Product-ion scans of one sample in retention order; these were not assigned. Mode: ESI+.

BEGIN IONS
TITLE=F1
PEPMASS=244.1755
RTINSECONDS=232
158.061 4
159.069 100
160.075 14
172.077 49
173.085 9
184.077 40
185.083 14
186.061 13
242.156 24
END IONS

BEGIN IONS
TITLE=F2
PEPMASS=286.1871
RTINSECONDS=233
159.069 100
162.053 38
172.076 51
174.056 17
175.062 52
184.076 53
185.085 19
186.059 41
198.091 82
199.102 22
END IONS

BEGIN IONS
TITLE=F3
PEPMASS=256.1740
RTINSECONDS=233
158.062 14
159.068 18
172.080 14
175.065 31
183.069 32
184.076 52
185.081 12
186.058 29
198.093 100
212.105 11
END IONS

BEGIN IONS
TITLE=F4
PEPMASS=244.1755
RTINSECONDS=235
158.059 2
159.069 42
160.072 5
172.077 19
173.084 3
186.061 3
244.172 100
END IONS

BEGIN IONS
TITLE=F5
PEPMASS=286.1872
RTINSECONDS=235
158.063 21
159.069 80
160.074 35
172.081 34
175.063 56
184.078 59
185.080 32
186.066 25
198.092 100
199.100 24
END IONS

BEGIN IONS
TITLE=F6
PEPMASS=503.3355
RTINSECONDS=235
83.088 8
153.127 10
244.170 100
245.174 17
258.192 5
260.166 40
268.996 6
300.167 5
373.120 5
427.019 5
END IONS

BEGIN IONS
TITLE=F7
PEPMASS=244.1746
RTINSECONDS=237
147.071 4
159.069 100
160.072 14
172.077 41
173.174 4
174.056 5
175.061 8
184.077 15
185.076 4
186.059 20
END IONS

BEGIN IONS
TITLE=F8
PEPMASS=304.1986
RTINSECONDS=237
158.061 6
159.070 25
172.076 8
175.063 12
176.074 11
184.075 7
185.081 7
198.094 18
286.182 100
287.186 23
END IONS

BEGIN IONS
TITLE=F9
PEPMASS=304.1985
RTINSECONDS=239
158.063 7
159.071 14
160.076 6
175.062 20
176.073 7
184.078 12
186.055 12
198.092 7
286.183 100
287.186 21
END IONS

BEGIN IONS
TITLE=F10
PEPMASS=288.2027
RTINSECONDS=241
158.059 8
159.069 50
162.056 10
172.077 9
175.064 34
176.070 7
184.074 17
198.092 17
286.183 40
288.199 100
END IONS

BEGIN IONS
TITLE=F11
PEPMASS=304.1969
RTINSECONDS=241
158.062 21
159.069 39
174.057 25
175.064 35
176.068 33
186.057 57
201.077 19
286.180 100
287.187 32
302.177 26
END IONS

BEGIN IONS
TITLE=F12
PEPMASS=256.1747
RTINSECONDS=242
146.060 24
158.062 14
159.069 39
172.081 14
174.063 10
175.064 98
184.077 19
185.084 12
186.058 100
188.070 26
END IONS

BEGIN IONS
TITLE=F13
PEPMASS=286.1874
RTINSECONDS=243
146.059 32
158.062 31
159.070 100
162.055 25
172.079 33
175.064 72
184.077 59
186.065 21
188.071 30
198.093 80
END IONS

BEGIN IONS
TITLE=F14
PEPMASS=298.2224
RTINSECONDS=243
115.059 14
152.028 14
158.076 13
159.068 63
172.079 100
173.090 19
175.062 14
184.076 32
186.051 15
296.201 24
END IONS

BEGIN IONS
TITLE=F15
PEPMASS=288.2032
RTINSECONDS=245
158.060 17
159.069 89
162.056 20
172.077 30
175.062 45
183.071 16
184.076 56
186.080 19
198.091 64
286.182 100
END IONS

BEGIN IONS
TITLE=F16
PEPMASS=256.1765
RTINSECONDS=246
146.059 22
159.068 20
172.081 15
173.085 9
174.061 8
175.065 54
186.057 100
188.070 14
200.070 7
256.179 9
END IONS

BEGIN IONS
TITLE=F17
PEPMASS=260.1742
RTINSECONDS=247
146.062 12
147.069 19
175.066 100
176.067 11
188.073 14
189.077 4
END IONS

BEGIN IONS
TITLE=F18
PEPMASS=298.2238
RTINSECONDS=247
146.089 24
159.073 91
160.075 42
172.079 100
173.077 40
186.089 27
195.117 25
264.116 29
265.059 26
296.204 41
END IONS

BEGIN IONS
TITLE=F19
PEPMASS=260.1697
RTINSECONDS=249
146.062 11
147.069 19
175.066 85
176.069 11
188.073 15
189.078 4
260.169 100
END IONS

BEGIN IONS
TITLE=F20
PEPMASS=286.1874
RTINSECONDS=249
158.062 42
159.068 72
162.056 27
172.078 52
174.056 22
175.062 31
184.077 91
185.084 19
186.062 26
198.093 100
END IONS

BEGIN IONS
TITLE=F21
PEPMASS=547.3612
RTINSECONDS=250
159.071 4
162.067 4
260.163 23
272.205 4
286.183 100
287.186 21
288.198 58
289.199 5
END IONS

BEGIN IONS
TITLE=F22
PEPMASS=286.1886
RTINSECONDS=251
158.061 27
159.068 77
162.056 24
172.077 33
175.064 51
183.068 41
184.076 94
185.083 27
186.064 28
198.092 100
END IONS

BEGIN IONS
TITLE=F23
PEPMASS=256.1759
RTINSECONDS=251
146.061 19
159.068 48
172.076 47
174.060 13
175.064 45
184.076 17
185.083 22
186.055 100
187.056 10
188.070 9
END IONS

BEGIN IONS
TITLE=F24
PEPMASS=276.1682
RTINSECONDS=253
146.061 9
147.069 12
159.069 4
174.056 4
175.065 100
176.067 8
188.072 15
189.079 4
202.087 17
274.182 18
END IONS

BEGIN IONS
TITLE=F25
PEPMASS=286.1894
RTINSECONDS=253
158.060 31
159.069 59
162.055 25
172.077 33
175.064 37
183.068 24
184.077 88
185.083 31
198.093 100
199.097 24
END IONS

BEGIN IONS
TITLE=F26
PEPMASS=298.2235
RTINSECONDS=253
156.086 7
159.069 100
160.069 11
172.078 91
173.084 12
186.097 7
188.076 7
202.177 11
215.102 7
296.200 20
END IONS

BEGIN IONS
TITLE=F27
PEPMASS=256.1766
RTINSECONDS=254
146.062 9
159.067 25
160.071 8
172.076 18
175.065 34
184.075 7
186.056 100
188.072 8
201.076 9
202.087 7
END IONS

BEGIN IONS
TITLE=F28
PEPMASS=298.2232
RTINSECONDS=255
159.070 64
162.055 8
172.076 87
173.081 8
175.064 11
184.077 14
186.088 14
237.112 8
296.193 28
298.219 100
END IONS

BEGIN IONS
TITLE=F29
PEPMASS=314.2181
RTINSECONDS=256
159.068 92
160.069 34
172.075 100
174.056 49
183.063 38
184.077 55
185.090 37
186.086 91
202.085 39
312.193 72
END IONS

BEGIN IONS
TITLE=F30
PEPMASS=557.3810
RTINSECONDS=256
270.186 95
271.189 15
272.202 53
273.207 16
274.183 8
286.182 100
287.187 23
288.194 16
289.202 9
298.204 7
END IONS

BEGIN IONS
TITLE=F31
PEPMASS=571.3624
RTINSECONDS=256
159.071 9
160.079 5
162.059 7
172.076 4
240.145 5
272.203 15
286.183 100
287.185 18
288.203 17
297.292 4
END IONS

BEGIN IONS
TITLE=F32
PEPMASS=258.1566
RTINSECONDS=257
146.062 11
147.068 16
174.057 11
175.064 70
176.070 10
186.057 100
187.059 10
188.073 16
200.073 9
202.086 8
END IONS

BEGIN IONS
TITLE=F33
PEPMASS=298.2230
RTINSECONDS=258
159.071 39
162.054 10
172.077 43
173.082 17
183.067 9
184.074 14
186.091 9
198.090 10
199.099 9
298.219 100
END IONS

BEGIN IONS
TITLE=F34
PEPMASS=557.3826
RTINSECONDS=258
202.105 4
270.186 100
271.191 18
272.202 63
273.207 9
274.185 5
284.204 8
286.181 68
287.183 23
288.195 23
END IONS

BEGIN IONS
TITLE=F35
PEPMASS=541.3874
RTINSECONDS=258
270.187 100
271.189 18
272.202 62
273.204 7
286.180 8
END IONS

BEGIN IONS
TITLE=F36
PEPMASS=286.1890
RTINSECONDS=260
158.063 23
159.070 100
162.056 34
172.077 42
175.064 36
183.068 24
184.077 56
186.081 20
188.071 15
198.093 65
END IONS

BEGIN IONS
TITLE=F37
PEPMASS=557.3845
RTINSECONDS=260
174.059 6
270.187 100
271.186 12
272.200 57
273.208 16
274.181 5
284.198 9
286.180 77
287.189 13
288.194 43
END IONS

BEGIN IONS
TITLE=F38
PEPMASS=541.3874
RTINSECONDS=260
185.084 5
270.186 100
271.191 14
272.201 75
273.207 7
END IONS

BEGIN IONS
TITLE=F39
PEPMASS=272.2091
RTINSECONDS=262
159.070 100
160.073 12
168.082 7
172.078 42
173.083 13
184.078 67
185.084 31
186.091 13
198.093 8
270.188 99
END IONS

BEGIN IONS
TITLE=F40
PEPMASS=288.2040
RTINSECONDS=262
158.061 22
159.069 100
160.075 16
162.057 28
172.077 30
175.063 30
184.076 38
186.088 21
198.093 40
286.182 67
END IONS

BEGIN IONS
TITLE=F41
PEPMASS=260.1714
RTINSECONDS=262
130.066 5
146.061 21
147.068 23
174.056 7
175.063 100
176.065 6
186.056 26
188.072 16
189.077 5
258.151 21
END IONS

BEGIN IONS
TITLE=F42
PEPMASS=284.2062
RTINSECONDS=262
158.062 29
159.069 71
162.055 18
172.078 30
175.064 40
183.070 24
184.078 73
186.059 30
198.091 100
212.109 18
END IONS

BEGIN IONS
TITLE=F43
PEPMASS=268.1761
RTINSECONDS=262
159.069 35
168.082 7
172.077 24
184.077 100
185.085 38
186.093 12
198.094 9
END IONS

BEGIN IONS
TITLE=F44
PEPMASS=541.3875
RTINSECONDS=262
270.186 82
271.192 20
272.203 100
273.211 9
END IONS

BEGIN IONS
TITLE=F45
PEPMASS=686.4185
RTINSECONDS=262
270.186 100
271.185 18
272.201 57
273.209 6
274.187 9
END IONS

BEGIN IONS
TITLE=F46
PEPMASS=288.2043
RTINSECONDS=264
158.062 15
159.070 100
160.074 10
162.056 23
172.077 29
175.065 22
184.077 36
186.089 19
198.093 46
286.183 63
END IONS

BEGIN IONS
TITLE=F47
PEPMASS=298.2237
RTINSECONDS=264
159.069 81
160.071 16
172.076 100
173.080 18
183.066 8
184.078 9
185.084 13
186.092 12
198.088 13
296.203 26
END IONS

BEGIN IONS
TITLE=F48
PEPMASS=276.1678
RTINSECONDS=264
146.060 5
147.069 7
175.063 33
176.067 4
188.071 8
273.205 6
274.183 100
END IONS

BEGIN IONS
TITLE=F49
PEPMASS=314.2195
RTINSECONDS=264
146.061 40
159.070 96
160.074 33
172.076 100
175.058 52
176.066 28
184.077 37
185.084 24
188.073 40
296.205 26
END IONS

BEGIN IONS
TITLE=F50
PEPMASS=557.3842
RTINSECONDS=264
159.069 6
162.052 5
198.097 5
270.187 100
271.190 14
272.201 91
273.208 9
286.181 92
287.185 8
288.199 45
END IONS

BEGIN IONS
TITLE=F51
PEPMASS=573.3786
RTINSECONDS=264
286.182 100
287.185 17
288.194 45
289.202 9
END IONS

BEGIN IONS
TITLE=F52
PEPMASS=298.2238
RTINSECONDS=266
159.069 41
160.073 9
172.077 46
173.083 13
184.078 9
186.093 6
210.098 5
212.108 8
296.204 26
298.220 100
END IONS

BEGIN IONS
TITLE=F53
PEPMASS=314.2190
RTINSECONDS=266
158.063 12
159.069 39
160.074 18
172.077 20
174.058 15
175.066 35
184.078 28
185.080 13
188.066 17
314.216 100
END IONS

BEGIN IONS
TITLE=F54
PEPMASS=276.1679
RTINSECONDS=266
147.069 9
175.064 41
176.067 5
188.071 12
189.075 5
273.206 8
274.184 100
END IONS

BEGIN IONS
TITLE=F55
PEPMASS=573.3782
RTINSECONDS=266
286.182 100
287.184 22
288.197 41
END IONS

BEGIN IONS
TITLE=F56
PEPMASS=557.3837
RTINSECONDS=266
172.076 4
270.187 96
271.191 14
272.203 74
273.206 14
274.181 4
286.182 100
287.181 15
288.198 35
289.200 5
END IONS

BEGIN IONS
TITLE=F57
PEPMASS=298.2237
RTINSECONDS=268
145.055 6
159.070 48
160.073 7
172.077 41
173.084 18
184.074 10
185.080 6
198.095 11
296.202 15
298.220 100
END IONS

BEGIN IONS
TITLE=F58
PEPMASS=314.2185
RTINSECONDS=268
159.070 68
172.075 30
174.055 13
175.067 20
184.076 22
185.085 16
188.069 18
196.073 13
216.101 15
314.216 100
END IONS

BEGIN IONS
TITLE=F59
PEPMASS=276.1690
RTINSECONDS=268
146.060 8
147.070 10
160.073 7
173.079 4
175.065 57
176.067 7
188.074 10
273.208 23
274.185 100
END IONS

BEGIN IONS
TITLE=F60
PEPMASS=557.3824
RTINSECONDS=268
270.188 100
271.194 18
272.203 45
273.208 5
284.206 6
286.184 55
287.188 13
288.198 30
END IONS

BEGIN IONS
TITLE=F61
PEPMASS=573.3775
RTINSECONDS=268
271.194 4
284.198 7
285.206 5
286.182 100
287.186 19
288.200 33
289.201 8
END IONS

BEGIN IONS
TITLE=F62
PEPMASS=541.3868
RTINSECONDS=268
270.187 100
271.190 14
272.203 43
273.206 4
END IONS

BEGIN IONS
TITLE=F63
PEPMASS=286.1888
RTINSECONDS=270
158.061 21
159.070 100
162.057 23
172.078 33
175.065 51
184.077 59
185.083 17
188.072 18
198.094 86
284.203 25
END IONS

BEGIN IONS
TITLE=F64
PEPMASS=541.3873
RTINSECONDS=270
270.188 100
271.190 13
272.203 63
273.206 9
END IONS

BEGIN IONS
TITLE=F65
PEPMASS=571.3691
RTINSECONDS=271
162.059 16
270.183 26
272.201 100
284.208 15
286.184 80
287.193 21
288.198 56
298.220 90
299.221 24
300.196 40
END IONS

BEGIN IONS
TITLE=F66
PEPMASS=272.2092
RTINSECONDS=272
159.071 100
160.074 10
172.078 51
173.084 10
184.078 28
185.084 11
186.091 7
270.189 33
END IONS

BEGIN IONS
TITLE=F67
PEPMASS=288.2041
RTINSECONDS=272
158.061 13
159.070 100
160.073 9
162.056 25
172.077 31
175.064 70
176.068 11
186.088 27
188.073 18
286.185 26
END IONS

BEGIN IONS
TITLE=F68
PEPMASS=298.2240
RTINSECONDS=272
158.062 5
159.070 42
160.076 8
172.077 37
173.082 14
184.077 7
186.094 7
198.093 6
296.203 12
298.220 100
END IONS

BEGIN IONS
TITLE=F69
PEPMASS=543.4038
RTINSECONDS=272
270.188 23
271.192 6
272.204 100
273.208 13
END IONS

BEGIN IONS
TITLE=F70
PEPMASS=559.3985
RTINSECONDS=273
270.188 22
271.190 6
272.203 100
273.209 20
288.198 75
289.203 12
END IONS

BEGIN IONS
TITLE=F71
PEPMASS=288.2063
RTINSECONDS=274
147.069 7
158.062 10
159.070 100
160.073 8
162.057 25
172.077 26
175.065 48
186.090 24
188.072 12
286.183 17
END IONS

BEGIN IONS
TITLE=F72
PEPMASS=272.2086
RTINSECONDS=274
159.070 100
160.073 10
168.080 11
172.078 51
173.085 8
175.065 13
184.076 37
185.085 11
186.066 10
270.188 58
END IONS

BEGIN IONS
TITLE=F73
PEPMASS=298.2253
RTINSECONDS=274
159.069 100
160.072 12
172.077 81
173.082 23
184.076 11
186.092 9
198.093 13
199.098 7
210.094 7
296.204 21
END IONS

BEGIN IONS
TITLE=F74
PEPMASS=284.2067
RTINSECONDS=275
146.061 41
147.066 15
159.071 25
174.057 25
175.064 100
184.076 15
186.058 88
188.073 19
200.074 14
202.086 16
END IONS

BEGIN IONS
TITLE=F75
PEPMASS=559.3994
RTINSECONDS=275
270.185 17
271.191 10
272.198 57
273.197 11
286.180 17
287.184 10
288.198 100
289.203 11
290.202 9
399.678 9
END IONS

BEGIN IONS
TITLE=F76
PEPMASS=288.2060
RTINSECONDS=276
158.062 9
159.071 100
160.072 9
162.057 21
172.079 24
175.065 69
176.070 11
186.088 13
188.073 14
286.184 20
END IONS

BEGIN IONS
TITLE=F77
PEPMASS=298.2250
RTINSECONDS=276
158.062 5
159.070 92
160.071 14
172.077 100
173.082 22
184.077 17
186.093 9
198.096 5
210.092 8
296.204 22
END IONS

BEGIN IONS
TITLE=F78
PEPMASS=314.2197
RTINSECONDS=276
158.062 35
159.069 100
160.075 21
162.058 28
172.078 61
175.065 38
176.073 20
184.079 39
185.084 21
188.071 22
END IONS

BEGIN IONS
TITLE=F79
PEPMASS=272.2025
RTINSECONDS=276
159.069 40
160.074 6
172.078 24
175.065 14
184.075 19
185.084 12
186.059 17
189.074 5
270.186 31
272.200 100
END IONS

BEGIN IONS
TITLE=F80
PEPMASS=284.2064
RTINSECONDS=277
146.061 31
147.068 16
159.068 32
172.076 16
174.057 13
175.064 100
176.070 20
184.078 16
186.058 90
188.071 30
END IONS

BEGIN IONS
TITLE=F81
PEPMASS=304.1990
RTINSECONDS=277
146.057 8
147.070 18
159.071 13
174.055 9
175.065 100
191.063 9
202.084 19
258.192 11
302.205 26
304.197 35
END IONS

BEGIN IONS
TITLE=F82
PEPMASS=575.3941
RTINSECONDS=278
286.184 13
288.197 100
289.204 11
END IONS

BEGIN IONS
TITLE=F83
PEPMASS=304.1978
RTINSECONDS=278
146.059 13
159.073 12
175.063 100
176.065 20
188.074 12
202.092 17
214.089 13
301.196 8
302.209 59
304.195 41
END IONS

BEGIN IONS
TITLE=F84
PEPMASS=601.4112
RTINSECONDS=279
159.050 4
202.087 6
288.197 17
312.200 9
314.214 100
314.319 5
315.216 22
END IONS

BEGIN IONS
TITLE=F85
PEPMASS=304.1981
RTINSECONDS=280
146.061 16
159.070 37
162.056 15
175.063 82
176.068 17
186.061 22
188.076 22
200.068 11
202.085 19
302.211 100
END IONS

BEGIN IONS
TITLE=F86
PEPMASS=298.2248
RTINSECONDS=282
158.060 5
159.069 100
160.074 12
172.077 92
173.083 21
184.076 13
186.092 7
198.094 9
210.091 10
296.203 43
END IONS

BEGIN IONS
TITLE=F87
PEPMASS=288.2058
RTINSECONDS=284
146.063 8
147.070 15
175.066 100
176.069 13
186.058 15
188.073 25
189.078 6
286.185 20
END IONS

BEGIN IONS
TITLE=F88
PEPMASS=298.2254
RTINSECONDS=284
159.070 98
160.074 11
172.078 100
173.084 21
184.076 10
186.092 7
198.093 6
199.098 5
210.092 5
296.203 13
END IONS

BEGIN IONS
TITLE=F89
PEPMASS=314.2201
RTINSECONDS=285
159.069 100
160.075 18
172.076 58
175.063 44
176.070 19
184.076 76
185.084 17
188.072 24
198.094 22
296.202 23
END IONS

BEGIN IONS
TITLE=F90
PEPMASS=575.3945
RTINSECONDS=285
286.183 12
288.199 100
289.202 16
END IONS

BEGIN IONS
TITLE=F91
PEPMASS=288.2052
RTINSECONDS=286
146.061 9
147.069 13
175.065 100
176.070 11
186.057 24
187.059 4
188.073 22
189.078 5
202.087 4
286.185 29
END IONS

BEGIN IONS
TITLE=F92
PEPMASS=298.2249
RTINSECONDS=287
159.069 100
160.075 13
172.077 87
173.082 22
175.064 13
184.078 14
185.082 13
186.091 10
210.094 9
296.203 35
END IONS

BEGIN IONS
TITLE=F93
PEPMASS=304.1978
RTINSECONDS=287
147.062 12
159.071 42
172.077 14
175.064 100
176.066 23
177.071 12
188.075 20
202.088 28
203.094 12
302.214 79
END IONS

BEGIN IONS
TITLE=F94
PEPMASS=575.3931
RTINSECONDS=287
286.183 35
287.187 12
288.199 100
289.200 23
END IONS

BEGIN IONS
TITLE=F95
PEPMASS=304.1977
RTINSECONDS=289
146.063 18
147.067 16
159.069 17
160.070 13
175.062 100
176.066 14
188.072 17
202.087 32
301.229 12
302.214 92
END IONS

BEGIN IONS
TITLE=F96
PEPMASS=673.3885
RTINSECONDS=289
211.128 31
305.046 13
315.107 68
316.113 20
333.120 18
381.260 100
382.263 20
503.246 25
504.248 25
527.336 24
END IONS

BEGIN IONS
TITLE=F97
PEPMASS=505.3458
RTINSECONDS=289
97.063 14
107.089 8
109.104 10
135.117 33
153.131 100
154.134 20
170.150 7
171.139 44
189.150 6
430.821 6
END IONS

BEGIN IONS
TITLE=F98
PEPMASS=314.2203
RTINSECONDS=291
158.061 26
159.070 100
160.075 21
172.078 72
174.057 21
175.064 67
176.070 22
184.077 27
188.071 31
198.093 31
END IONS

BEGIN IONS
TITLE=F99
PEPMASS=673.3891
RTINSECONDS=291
211.131 31
286.188 15
315.102 75
316.116 9
333.121 11
381.260 100
382.257 24
503.250 20
504.257 9
527.326 28
END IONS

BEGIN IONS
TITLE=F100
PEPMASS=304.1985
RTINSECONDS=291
147.069 15
159.068 34
162.051 11
175.065 100
188.078 10
202.085 12
214.096 11
301.227 13
302.213 75
304.195 42
END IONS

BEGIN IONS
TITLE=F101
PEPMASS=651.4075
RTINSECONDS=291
135.117 26
153.129 94
154.133 9
171.140 100
172.142 6
189.149 8
239.091 15
257.097 6
275.113 9
293.127 8
END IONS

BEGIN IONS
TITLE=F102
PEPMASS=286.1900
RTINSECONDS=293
146.062 14
147.068 7
174.057 8
175.065 45
186.058 100
187.059 10
188.071 16
200.073 11
201.080 6
202.088 10
END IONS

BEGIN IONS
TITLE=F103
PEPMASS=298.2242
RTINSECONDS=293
159.069 21
172.078 23
173.079 4
184.079 33
185.084 18
186.091 13
198.092 10
211.101 6
296.201 6
298.220 100
END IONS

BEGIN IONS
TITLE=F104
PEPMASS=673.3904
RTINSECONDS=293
211.133 48
287.196 11
315.108 69
317.121 12
333.111 14
381.261 100
382.267 16
503.236 17
527.327 25
528.311 10
END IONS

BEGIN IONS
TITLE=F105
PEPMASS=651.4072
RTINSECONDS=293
135.119 14
153.056 9
153.129 97
154.134 8
171.064 5
171.140 100
172.141 9
189.148 12
239.095 9
275.119 11
END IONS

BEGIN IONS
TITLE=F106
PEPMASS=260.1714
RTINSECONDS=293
135.074 6
147.069 16
172.077 5
173.090 4
175.064 68
176.072 5
188.071 7
257.302 6
258.161 17
260.168 100
END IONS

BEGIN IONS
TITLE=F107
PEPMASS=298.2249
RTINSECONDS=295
159.070 64
160.078 10
168.082 15
172.077 60
173.083 11
184.078 100
185.086 47
186.093 20
198.096 10
296.203 27
END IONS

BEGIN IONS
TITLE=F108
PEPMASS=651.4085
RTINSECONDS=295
85.030 5
135.118 20
153.129 94
154.133 14
171.140 100
172.142 10
189.150 8
239.095 8
275.114 6
293.126 7
END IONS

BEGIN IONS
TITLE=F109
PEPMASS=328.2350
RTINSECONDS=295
172.078 100
173.082 44
175.060 85
176.068 50
184.072 75
186.056 46
188.070 53
196.077 43
202.090 45
230.118 44
END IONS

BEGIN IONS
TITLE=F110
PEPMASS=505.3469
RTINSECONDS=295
69.068 6
83.088 12
95.083 8
111.115 11
116.081 6
135.117 19
153.128 100
154.134 6
171.140 60
172.140 11
END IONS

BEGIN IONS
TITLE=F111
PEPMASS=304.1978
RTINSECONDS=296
147.064 8
159.069 31
160.074 9
173.081 10
174.056 8
175.063 41
188.080 8
301.239 100
302.222 42
304.196 17
END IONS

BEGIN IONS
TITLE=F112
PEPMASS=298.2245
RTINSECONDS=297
159.071 33
160.076 4
168.080 6
172.078 22
184.079 42
185.084 22
186.091 7
198.096 5
210.096 3
298.221 100
END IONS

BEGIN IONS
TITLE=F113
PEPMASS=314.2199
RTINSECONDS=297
146.063 9
159.070 16
172.077 8
174.058 12
175.064 35
184.075 8
188.073 15
198.092 13
312.227 9
314.215 100
END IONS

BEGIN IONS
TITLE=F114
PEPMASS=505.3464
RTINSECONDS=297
70.065 4
135.120 10
136.128 4
153.129 100
154.134 12
171.139 36
172.162 4
END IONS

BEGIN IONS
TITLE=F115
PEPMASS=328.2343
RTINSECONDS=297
145.055 19
159.069 40
172.080 38
174.055 37
175.065 32
196.082 24
213.051 20
325.236 26
326.245 35
328.229 100
END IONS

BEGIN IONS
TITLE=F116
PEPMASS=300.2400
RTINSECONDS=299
159.070 27
160.074 3
172.077 17
173.083 3
184.078 16
185.085 7
186.090 4
198.090 2
298.220 53
300.236 100
END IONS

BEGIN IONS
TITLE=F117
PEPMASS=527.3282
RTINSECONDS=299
187.064 10
211.132 62
253.148 8
269.875 9
316.225 11
357.186 45
379.203 9
381.261 73
382.263 12
527.320 100
END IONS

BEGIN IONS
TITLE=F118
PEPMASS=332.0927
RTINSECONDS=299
169.078 14
175.063 23
179.059 18
189.083 28
196.090 100
197.089 31
213.052 36
238.036 15
329.229 16
332.090 54
END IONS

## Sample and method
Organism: Pseudomonas aeruginosa
MS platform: microTOF LC
Study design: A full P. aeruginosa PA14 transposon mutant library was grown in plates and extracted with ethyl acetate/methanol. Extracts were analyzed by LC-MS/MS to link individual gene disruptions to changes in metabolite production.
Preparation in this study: Ethyl acetate/methanol extraction of cultures grown in library plates; LC-MS/MS on microTOF LC; internal standard area and growth recorded.
Genotype: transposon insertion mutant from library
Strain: PA14
Extract: ethyl acetate/methanol
Data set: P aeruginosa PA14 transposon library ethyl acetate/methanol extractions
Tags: proteomics
MassIVE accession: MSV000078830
